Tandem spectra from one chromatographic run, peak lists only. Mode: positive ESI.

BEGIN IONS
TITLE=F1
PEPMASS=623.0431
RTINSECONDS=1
289.944 54
331.953 82
351.961 74
353.955 45
393.973 180
413.978 113
415.971 134
455.989 162
457.985 46
475.994 163
477.990 368
540.006 999
541.009 112
558.016 367
END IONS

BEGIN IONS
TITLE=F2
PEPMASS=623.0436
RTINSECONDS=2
289.944 46
331.953 84
351.964 63
393.972 189
413.978 112
415.972 127
455.988 155
475.994 221
477.990 385
478.991 45
540.006 999
541.009 115
558.016 289
END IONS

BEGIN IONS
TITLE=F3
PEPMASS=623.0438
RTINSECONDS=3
331.955 95
351.960 56
393.971 143
413.978 132
415.973 134
455.988 159
457.985 43
475.994 192
477.990 366
540.007 999
541.010 132
558.018 322
END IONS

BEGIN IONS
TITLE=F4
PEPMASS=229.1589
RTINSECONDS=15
68.051 52
70.066 999
84.082 135
96.082 414
98.060 55
98.974 53
100.075 103
110.073 99
114.061 162
116.070 137
122.086 57
142.087 943
143.091 61
229.157 126
END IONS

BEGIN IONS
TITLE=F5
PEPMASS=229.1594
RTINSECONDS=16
70.066 557
83.060 44
84.080 63
96.081 212
98.062 43
110.071 45
114.063 207
114.092 90
116.071 77
124.076 51
125.071 60
142.087 999
143.087 83
196.059 36
END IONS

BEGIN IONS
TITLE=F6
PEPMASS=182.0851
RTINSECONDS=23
65.040 46
77.039 197
91.055 999
92.059 79
94.043 43
95.050 254
105.045 80
107.050 306
108.052 37
117.058 45
119.049 179
123.045 38
136.076 91
END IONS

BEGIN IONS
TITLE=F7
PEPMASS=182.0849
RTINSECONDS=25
65.039 43
77.039 172
91.055 999
92.058 76
95.050 265
105.045 97
107.049 351
109.065 20
117.057 35
118.066 28
119.049 206
120.053 20
123.046 129
136.076 91
END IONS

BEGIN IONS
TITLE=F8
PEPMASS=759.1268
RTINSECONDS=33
121.065 398
138.092 261
204.085 49
622.027 999
623.033 204
END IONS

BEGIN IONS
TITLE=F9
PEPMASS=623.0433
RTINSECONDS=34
289.943 53
331.955 84
351.959 56
393.970 183
413.977 107
415.973 141
455.988 164
457.985 64
475.994 205
477.989 361
478.983 47
540.006 999
541.009 128
558.017 316
END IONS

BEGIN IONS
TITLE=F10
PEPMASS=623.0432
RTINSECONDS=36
289.945 48
331.953 98
351.958 55
393.972 183
413.978 127
415.973 126
455.989 199
457.984 63
475.995 228
477.989 385
478.988 57
540.006 999
541.009 104
558.018 386
END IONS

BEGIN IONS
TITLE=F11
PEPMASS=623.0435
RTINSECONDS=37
289.944 63
331.955 91
351.961 52
393.972 142
413.978 113
415.974 114
455.989 139
457.986 49
475.993 187
477.989 367
540.006 999
541.007 134
558.017 349
END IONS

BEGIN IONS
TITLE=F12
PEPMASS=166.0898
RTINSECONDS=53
77.039 469
78.042 32
79.054 97
91.055 253
93.070 71
95.050 65
102.047 38
103.055 999
104.057 64
105.045 211
118.065 40
119.073 36
120.081 320
121.085 29
END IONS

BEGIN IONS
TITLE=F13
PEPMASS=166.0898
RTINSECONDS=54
77.039 476
78.043 26
79.055 76
91.055 245
93.070 63
95.050 77
102.046 45
103.055 999
104.058 85
105.045 224
118.065 43
119.073 36
120.081 373
121.084 31
END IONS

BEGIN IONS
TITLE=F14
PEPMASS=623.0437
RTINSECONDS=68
289.944 57
331.953 99
351.962 61
393.972 168
413.977 98
415.973 105
455.986 176
475.991 197
477.988 379
540.007 999
541.010 126
558.016 317
559.025 47
END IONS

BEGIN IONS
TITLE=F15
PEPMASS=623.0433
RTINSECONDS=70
289.944 67
331.955 73
351.963 60
373.965 49
393.972 196
413.979 133
415.974 139
455.986 184
457.984 74
475.995 213
477.989 365
540.006 999
541.009 124
558.016 317
END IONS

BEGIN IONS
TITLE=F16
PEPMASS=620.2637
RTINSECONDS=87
289.942 47
290.929 48
331.954 71
351.961 62
393.969 184
413.978 127
415.976 154
455.990 128
457.985 43
475.993 145
477.989 362
540.007 999
541.011 110
558.019 380
END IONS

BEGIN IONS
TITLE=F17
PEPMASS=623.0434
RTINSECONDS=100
289.944 48
331.954 102
351.962 71
393.970 182
395.966 50
413.977 135
415.972 111
455.987 147
457.987 41
475.993 177
477.989 347
540.007 999
541.008 109
558.017 322
END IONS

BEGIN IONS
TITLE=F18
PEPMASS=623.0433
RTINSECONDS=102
125.992 46
289.944 47
331.955 75
351.961 75
393.969 153
413.979 104
415.976 131
455.987 169
457.983 47
475.995 211
477.990 348
540.006 999
541.009 116
558.017 281
END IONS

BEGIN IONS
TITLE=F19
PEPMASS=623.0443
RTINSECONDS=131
289.944 51
331.955 83
351.961 60
393.971 172
413.978 106
415.972 118
455.988 150
457.986 63
475.993 161
477.989 330
478.992 43
540.007 999
541.008 110
558.018 333
END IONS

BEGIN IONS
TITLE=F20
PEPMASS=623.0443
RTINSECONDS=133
331.955 75
351.964 58
393.971 181
395.969 46
413.981 98
415.975 120
455.986 180
457.985 52
475.994 189
477.989 301
478.990 52
540.007 999
541.007 93
558.017 344
END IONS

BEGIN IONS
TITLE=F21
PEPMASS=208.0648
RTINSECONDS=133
79.054 33
89.038 97
107.050 56
116.049 271
117.057 48
120.045 110
134.062 143
144.045 999
145.047 83
148.040 197
156.972 39
162.055 697
163.062 36
END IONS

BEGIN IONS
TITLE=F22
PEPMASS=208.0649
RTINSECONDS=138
89.039 206
106.066 34
107.049 87
116.050 324
117.058 57
120.045 69
133.052 29
134.060 134
144.045 999
145.047 127
148.040 198
149.042 21
162.056 392
163.059 39
END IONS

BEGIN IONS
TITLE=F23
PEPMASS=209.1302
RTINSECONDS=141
89.040 128
91.055 52
106.064 93
107.052 71
116.049 266
117.057 37
120.044 82
134.060 118
144.045 999
145.048 101
148.040 145
149.041 42
162.056 299
163.059 34
END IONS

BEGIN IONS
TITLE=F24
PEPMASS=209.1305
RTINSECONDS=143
77.041 85
84.963 53
89.038 171
106.067 105
107.050 89
116.050 361
120.045 67
144.045 999
145.045 173
148.040 351
162.055 431
163.052 63
185.068 56
END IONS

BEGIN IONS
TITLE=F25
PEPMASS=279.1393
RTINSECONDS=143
70.066 201
84.081 59
91.055 543
92.059 62
103.055 32
109.065 62
110.072 34
116.071 245
118.072 39
119.049 385
120.080 90
136.076 999
137.079 50
148.008 36
END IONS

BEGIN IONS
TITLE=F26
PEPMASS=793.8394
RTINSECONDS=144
126.054 53
138.054 54
163.062 35
168.068 50
204.059 33
204.088 999
205.095 134
366.144 118
386.207 33
449.209 35
528.192 32
643.990 46
694.324 67
792.335 299
END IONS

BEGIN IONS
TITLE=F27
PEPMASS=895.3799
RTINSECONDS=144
126.056 43
138.054 92
168.063 58
186.076 60
204.088 999
205.094 135
279.134 311
366.140 293
367.147 85
569.221 41
588.295 51
694.323 99
695.329 74
731.279 93
END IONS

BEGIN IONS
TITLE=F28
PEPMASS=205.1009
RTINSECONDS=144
91.055 293
115.054 467
116.057 113
117.058 436
118.065 999
119.068 93
130.065 349
132.080 243
142.064 298
143.073 753
144.045 151
144.080 239
146.059 395
155.061 114
END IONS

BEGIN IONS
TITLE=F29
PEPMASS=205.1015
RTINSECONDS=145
91.055 262
115.055 508
116.059 64
117.058 339
118.066 999
119.068 50
130.065 234
132.081 168
142.065 232
143.073 558
144.080 167
146.060 224
155.060 38
170.060 65
END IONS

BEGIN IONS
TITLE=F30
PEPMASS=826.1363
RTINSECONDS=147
146.059 24
188.071 282
189.073 30
205.099 215
206.102 38
622.031 999
623.032 129
624.032 31
END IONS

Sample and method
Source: Homo sapiens
Mass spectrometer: maXis
Clinical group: ulcerative colitis
Material: feces
Study: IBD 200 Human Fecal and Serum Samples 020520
